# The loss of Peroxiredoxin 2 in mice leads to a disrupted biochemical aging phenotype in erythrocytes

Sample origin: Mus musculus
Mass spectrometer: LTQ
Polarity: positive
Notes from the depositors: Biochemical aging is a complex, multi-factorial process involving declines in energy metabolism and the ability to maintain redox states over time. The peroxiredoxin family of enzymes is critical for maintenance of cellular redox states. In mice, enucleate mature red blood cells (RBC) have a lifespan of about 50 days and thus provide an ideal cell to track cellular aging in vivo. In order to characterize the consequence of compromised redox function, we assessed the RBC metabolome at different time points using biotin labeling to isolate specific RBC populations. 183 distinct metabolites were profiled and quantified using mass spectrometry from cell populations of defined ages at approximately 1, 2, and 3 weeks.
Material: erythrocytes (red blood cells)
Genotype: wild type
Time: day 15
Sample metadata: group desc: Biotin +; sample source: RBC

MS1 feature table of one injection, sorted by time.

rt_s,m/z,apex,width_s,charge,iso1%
83,177.1,1.2e4,8,-,-
83,544.2,1.5e4,3,-,-
84,209.1,2.2e4,21,-,-
84,775.1,1.8e4,2,1,24
84,329.2,1.7e4,4,-,-
84,262.1,1.6e4,2,-,-
84,205.1,3.5e4,9,-,-
84,328.1,1.7e4,4,-,-
84,226.1,1.6e4,4,-,-
84,238.1,1.4e4,2,-,-
84,212.0,1.2e4,8,-,-
85,232.0,1.8e4,6,-,-
85,218.1,4.6e4,2,-,-
85,233.2,1.5e4,8,-,-
85,219.1,1.3e4,22,-,-
86,222.0,1.4e4,8,-,-
86,193.1,1.2e4,8,-,-
86,366.2,9.9e3,2,1,22
86,322.1,5.2e4,3,1,19
86,180.2,3.5e4,9,-,-
86,126.1,1.6e4,2,-,-
86,144.2,1.6e4,21,-,-
86,278.4,1.6e4,7,-,-
86,104.1,1.5e4,8,-,-
87,131.1,1.8e4,8,-,-
87,214.1,1.2e4,8,-,-
87,230.1,1.0e4,8,-,-
87,428.1,9.5e3,8,-,-
87,121.1,5.7e4,7,-,-
87,365.3,9.8e3,2,-,-
88,143.1,1.9e4,9,-,-
88,237.1,1.1e4,10,-,-
89,329.8,1.6e4,7,-,-
90,282.9,1.9e4,3,-,-
90,285.1,1.7e4,3,-,-
90,297.1,1.4e4,2,-,-
90,411.3,1.1e4,10,-,-
90,157.1,7.6e4,2,-,-
90,528.9,6.7e4,2,-,-
90,240.9,3.3e4,2,1,28
90,302.8,2.7e4,2,-,-
90,524.9,1.8e4,3,-,-
90,371.0,1.7e4,2,-,-
90,286.1,1.6e4,2,-,-
90,283.1,1.6e4,4,-,-
90,351.0,1.5e4,3,-,-
90,368.1,1.4e4,3,-,-
90,412.9,1.3e4,3,-,-
90,292.9,1.2e4,2,-,-
90,321.1,1.2e4,4,-,-
90,291.0,1.1e4,2,-,-
91,267.0,2.7e4,2,-,-
91,355.2,1.9e4,2,-,-
91,536.5,1.9e4,1,-,-
91,537.2,1.7e4,3,-,-
91,306.3,1.4e4,3,-,-
91,535.1,1.3e4,2,-,-
91,296.0,1.2e4,2,-,-
91,248.1,1.2e4,4,-,-
91,322.2,1.1e4,2,-,-
91,342.6,1.1e4,2,-,-
91,447.9,1.1e4,2,-,-
91,359.1,1.1e4,2,-,-
91,315.0,1.0e4,4,-,-
91,266.0,3.1e4,2,-,-
91,357.0,1.2e4,2,-,-
91,298.2,1.1e4,3,-,-
91,276.9,1.0e4,2,-,-
91,684.0,1.0e4,3,-,-
91,701.1,9.8e3,3,-,-
91,531.0,9.5e3,2,-,-
91,238.1,1.0e4,4,-,-
92,262.2,2.1e4,2,-,-
95,223.0,3.0e4,20,-,-
95,206.1,2.4e4,19,-,-
95,233.2,1.9e4,13,-,-
96,143.1,2.2e4,20,-,-
97,204.1,2.9e4,17,-,-
97,226.1,1.9e4,2,-,-
98,221.1,1.1e4,9,-,-
98,323.2,6.8e4,2,-,-
98,336.9,5.0e4,2,1,19
98,645.1,2.0e4,2,1,26
99,187.0,5.0e4,2,-,-
99,411.3,1.1e4,4,-,-
99,246.0,9.7e3,19,-,-
100,352.0,2.4e4,2,1,15
100,257.1,9.3e3,12,-,-
101,142.2,9.5e3,29,-,-
101,144.1,1.5e4,15,-,-
102,192.0,1.8e4,10,-,-
102,134.1,4.1e4,4,-,-
102,117.1,2.9e4,4,-,-
103,243.2,1.5e4,2,-,-
103,461.0,9.8e3,3,-,-
104,121.1,6.2e4,19,-,-
104,240.1,2.2e4,2,-,-
105,367.1,9.5e3,1,-,-
105,491.2,9.5e3,2,-,-
105,249.0,9.4e3,4,-,-
106,330.1,9.5e3,3,-,-
106,239.1,1.4e4,20,-,-
108,394.4,2.6e4,9,-,-
108,201.0,2.6e4,20,-,-
109,336.8,1.1e4,5,1,27
109,411.2,1.9e4,12,-,-
109,313.0,1.3e4,58,-,-
109,230.1,1.0e4,18,-,-
109,185.1,6.4e4,5,-,-
109,122.1,1.5e4,13,-,-
111,302.2,3.9e4,2,1,23
111,567.8,6.7e4,2,1,42
111,243.2,6.2e4,2,-,-
111,368.1,2.5e4,2,-,-
111,305.1,1.8e4,2,-,-
111,411.8,1.8e4,2,-,-
111,446.1,1.8e4,2,-,-
111,390.1,1.7e4,2,-,-
111,321.3,1.6e4,2,1,34
111,318.9,1.6e4,2,-,-
111,275.1,1.5e4,2,-,-
111,287.1,1.2e4,2,-,-
111,280.0,3.1e4,2,-,-
111,308.0,2.7e4,2,-,-
111,369.2,2.5e4,2,-,-
111,345.3,2.2e4,3,-,-
111,341.7,2.1e4,1,1,34
111,452.0,1.1e4,2,1,18
111,380.2,1.0e4,2,-,-
111,306.0,9.8e3,2,-,-
112,330.1,6.7e4,2,1,22
112,307.3,2.2e4,2,-,-
112,273.0,1.5e4,2,-,-
112,296.0,9.3e3,7,-,-
113,304.0,1.0e4,4,-,-
113,167.0,5.6e4,42,-,-
113,225.1,2.1e4,4,-,-
114,380.1,1.5e4,1,1,18
115,119.1,2.7e4,42,-,-
115,101.2,2.5e4,4,-,-
116,205.1,3.3e4,21,-,-
116,178.1,2.3e4,21,-,-
117,436.1,5.6e4,3,1,14
117,437.0,1.4e4,3,1,35
118,278.3,1.5e4,8,-,-
118,215.0,1.4e4,21,-,-
118,121.1,6.6e4,21,-,-
119,217.1,5.7e4,13,-,-
119,197.0,3.3e4,43,-,-
119,240.0,1.6e4,3,-,-
119,245.1,1.6e4,3,-,-
120,184.0,2.3e4,21,-,-
120,144.1,1.4e4,21,-,-
121,115.1,3.0e4,3,-,-
121,316.2,2.2e4,2,-,-
121,250.1,1.0e4,4,-,-
121,317.3,9.9e3,2,-,-
122,410.2,9.5e3,4,-,-
123,242.1,2.7e4,2,-,-
123,409.1,1.1e4,3,-,-
124,445.1,3.0e4,2,1,22
124,107.1,2.6e4,21,-,-
124,133.1,2.5e4,45,-,-
124,412.0,1.5e4,1,-,-
125,293.2,1.4e4,2,-,-
125,201.0,3.1e4,20,-,-
125,191.1,1.4e4,22,-,-
126,206.1,2.4e4,21,-,-
126,255.1,2.0e4,2,-,-
126,208.0,1.5e4,43,-,-
126,411.0,1.3e4,15,-,-
127,228.9,4.7e4,2,-,-
127,228.1,1.7e4,13,-,-
127,230.1,1.6e4,7,-,-
127,392.0,9.8e3,9,-,-
128,279.9,5.4e4,4,1,16
129,279.0,3.8e4,22,-,-
129,223.0,3.0e4,22,-,-
129,284.0,1.0e4,3,-,-
129,118.2,1.6e4,21,-,-
130,314.0,9.9e3,2,-,-
130,222.1,1.4e4,11,-,-
131,259.9,1.4e4,4,-,-
132,251.0,1.7e4,41,-,-
132,300.9,1.6e4,2,-,-
132,258.1,1.2e4,2,-,-
132,300.1,3.0e4,2,-,-
133,427.3,9.3e3,3,-,-
133,836.4,3.3e4,2,-,-
133,518.0,2.8e4,2,1,21
133,603.7,2.7e4,2,1,42
133,315.9,1.8e4,2,-,-
133,397.1,1.8e4,2,-,-
133,322.4,1.8e4,2,-,-
133,269.0,1.8e4,2,-,-
133,340.7,1.7e4,2,-,-
133,389.8,1.4e4,2,-,-
133,312.1,1.3e4,2,-,-
133,293.9,1.0e4,3,-,-
133,343.8,9.5e3,2,-,-
133,361.8,9.3e3,3,-,-
134,232.1,2.5e4,3,-,-
134,410.0,1.1e4,2,-,-
134,517.2,1.0e4,4,-,-
134,318.2,9.6e3,2,-,-
134,309.0,1.3e4,3,-,-
134,354.0,1.3e4,4,-,-
135,205.1,5.0e4,2,-,-
135,255.2,1.5e4,2,-,-
135,117.1,2.6e4,3,-,-
136,256.1,6.3e4,3,1,20
136,316.2,7.3e4,2,1,22
136,239.1,2.1e4,14,-,-
136,445.1,1.8e4,2,1,48
136,253.0,1.7e4,2,-,-
136,264.0,9.5e3,3,-,-
136,275.1,3.7e4,2,-,-
137,284.1,1.9e4,3,-,-
137,289.1,1.3e4,2,-,-
137,323.6,1.1e4,7,-,-
137,164.0,4.5e4,23,-,-
137,176.0,2.5e4,22,-,-
137,159.1,2.2e4,65,-,-
137,329.2,1.3e4,6,-,-
138,244.1,3.2e4,2,-,-
138,245.1,2.5e4,5,-,-
138,411.4,2.3e4,5,-,-
138,243.2,1.2e4,5,-,-
139,148.2,3.2e4,22,-,-
139,283.1,1.0e4,18,-,-
139,241.1,1.7e4,6,-,-
140,300.2,6.1e4,2,1,23
140,445.1,3.6e4,2,1,25
140,246.1,2.3e4,2,-,-
141,410.9,1.7e4,3,-,-
142,224.0,3.1e4,21,-,-
143,445.1,3.7e4,3,1,29
143,410.2,1.0e4,4,-,-
143,121.1,5.7e4,21,-,-
143,259.9,1.5e4,11,-,-
144,328.1,1.3e4,2,-,-
144,410.4,1.3e4,7,-,-
144,225.1,1.3e4,41,-,-
144,237.1,1.1e4,14,-,-
145,172.2,3.8e4,15,-,-
145,194.1,3.4e4,39,-,-
145,412.0,1.3e4,4,-,-
145,533.1,1.3e4,2,1,33
145,154.1,1.3e4,14,-,-
146,101.2,1.5e4,14,-,-
146,122.2,1.2e4,22,-,-
146,411.3,2.3e4,7,1,30
146,120.1,1.2e4,15,-,-
146,236.0,9.8e3,33,-,-
146,105.1,2.1e4,23,-,-
147,445.1,3.0e4,2,1,30
147,468.1,3.3e4,2,1,27
148,441.9,9.6e3,4,-,-
149,416.2,2.3e4,1,-,-
149,261.1,2.5e4,2,-,-
150,300.2,6.5e4,2,-,-
150,127.2,3.9e4,23,-,-
150,145.1,2.2e4,20,-,-
150,278.3,2.1e4,19,-,-
150,161.0,2.0e4,45,-,-
150,144.1,1.7e4,20,-,-
150,231.0,1.6e4,24,-,-
150,222.0,1.5e4,15,-,-
150,242.1,1.4e4,7,-,-
150,305.2,1.2e4,2,-,-
150,201.0,7.2e4,2,-,-
150,206.1,5.6e4,3,-,-
150,394.4,3.9e4,18,-,-
150,313.3,2.8e4,3,-,-
150,183.1,2.6e4,46,-,-
150,411.6,1.9e4,5,-,-
150,160.1,1.9e4,20,-,-
150,319.2,2.3e4,2,1,26
150,297.1,1.6e4,2,-,-
151,328.1,3.9e4,3,1,36
152,235.0,1.9e4,36,-,-
152,419.1,1.0e4,8,-,-
152,474.0,3.1e4,2,1,39
153,180.2,5.0e4,25,-,-
153,403.1,9.3e3,3,-,-
154,178.1,2.5e4,23,-,-
154,417.3,1.5e4,17,-,-
154,287.1,9.2e3,5,-,-
154,179.1,4.2e4,3,-,-
154,227.1,3.9e4,2,-,-
154,228.1,3.2e4,2,-,-
154,219.1,3.1e4,3,-,-
154,258.0,1.9e4,2,-,-
154,289.1,1.2e4,3,-,-
154,250.1,1.1e4,3,-,-
154,274.2,9.7e3,2,-,-
154,275.0,9.5e3,4,-,-
155,199.0,6.2e4,23,-,-
155,214.0,4.2e4,2,-,-
155,284.1,2.9e4,2,-,-
155,249.1,1.1e4,7,-,-
156,299.9,6.1e4,2,-,-
156,261.2,4.9e4,2,1,27
156,229.0,3.2e4,3,-,-
156,300.9,2.9e4,4,-,-
156,585.9,1.6e4,2,1,22
156,269.0,1.4e4,4,-,-
156,435.9,1.3e4,3,-,-
156,558.0,9.5e3,4,-,-
156,357.9,7.5e4,3,-,-
156,190.1,6.4e4,2,-,-
156,337.7,5.3e4,2,-,-
156,299.1,3.4e4,2,-,-
156,302.9,2.6e4,3,-,-
156,438.9,2.3e4,2,-,-
156,434.8,2.2e4,2,-,-
156,447.8,2.2e4,2,-,-
156,388.9,2.1e4,3,-,-
156,334.8,2.1e4,2,-,-
156,437.8,1.5e4,4,-,-
156,272.1,1.5e4,3,-,-
156,444.9,1.3e4,2,1,43
156,310.0,1.3e4,3,-,-
156,558.9,1.3e4,4,1,48
156,436.7,1.2e4,2,-,-
156,277.1,1.1e4,3,-,-
156,356.9,1.1e4,2,-,-
156,374.9,5.8e4,2,-,-
156,352.1,5.3e4,2,-,-
156,284.8,3.0e4,3,-,-
156,584.7,2.5e4,3,-,-
156,312.9,1.9e4,6,-,-
156,421.1,1.6e4,2,-,-
156,286.1,1.4e4,7,-,-
156,372.0,1.4e4,3,-,-
156,363.3,1.4e4,3,-,-
156,355.5,1.2e4,3,-,-
156,443.8,1.2e4,3,-,-
156,448.5,1.2e4,3,-,-
157,405.9,2.6e4,2,-,-
157,588.9,1.8e4,2,-,-
157,440.1,1.5e4,3,-,-
157,372.4,1.0e4,2,-,-
157,622.8,7.5e4,2,1,33
157,243.9,6.0e4,2,-,-
157,575.0,5.4e4,2,1,31
157,384.2,4.8e4,3,-,-
157,223.0,4.8e4,26,-,-
157,456.1,3.7e4,4,-,-
157,216.1,3.4e4,4,-,-
157,329.8,3.4e4,8,-,-
157,406.9,3.3e4,2,1,40
157,318.8,2.6e4,2,-,-
157,435.3,2.3e4,3,-,-
157,287.0,2.2e4,3,-,-
157,597.4,1.6e4,3,-,-
157,598.4,1.5e4,2,-,-
157,413.1,1.5e4,1,-,-
157,454.8,1.4e4,2,-,-
157,308.0,1.4e4,2,-,-
157,434.0,1.3e4,4,-,-
157,599.0,1.2e4,2,-,-
157,425.1,1.2e4,3,-,-
157,550.8,1.1e4,3,1,35
157,603.2,1.1e4,2,1,38
157,628.0,1.0e4,2,1,33
157,451.0,1.0e4,2,-,-
158,390.2,7.1e4,4,-,-
158,245.0,5.8e4,3,-,-
158,574.5,5.7e4,2,-,-
158,315.9,4.8e4,3,1,27
158,591.0,4.7e4,2,1,44
158,609.0,4.0e4,2,-,-
158,422.1,3.4e4,2,-,-
158,568.1,2.7e4,2,-,-
158,304.8,2.3e4,4,-,-
158,433.1,2.1e4,2,-,-
158,382.2,1.9e4,2,-,-
158,454.0,1.6e4,3,-,-
158,427.9,1.5e4,3,-,-
158,583.4,1.4e4,2,-,-
158,408.8,1.2e4,2,-,-
158,536.0,1.2e4,2,-,-
158,570.3,1.1e4,2,-,-
158,615.8,1.1e4,2,-,-
158,320.9,1.1e4,4,-,-
158,390.0,6.1e4,4,-,-
158,431.0,2.2e4,3,1,32
158,423.0,2.0e4,2,1,37
158,617.8,1.9e4,3,-,-
158,600.9,1.1e4,3,-,-
158,293.1,1.1e4,9,-,-
158,301.9,3.2e4,3,-,-
158,292.1,1.0e4,6,-,-
158,250.0,1.0e4,5,-,-
158,383.0,9.8e3,3,-,-
159,157.1,2.6e4,6,-,-
159,140.2,1.5e4,3,-,-
159,410.5,1.1e4,3,-,-
160,286.5,1.0e4,5,-,-
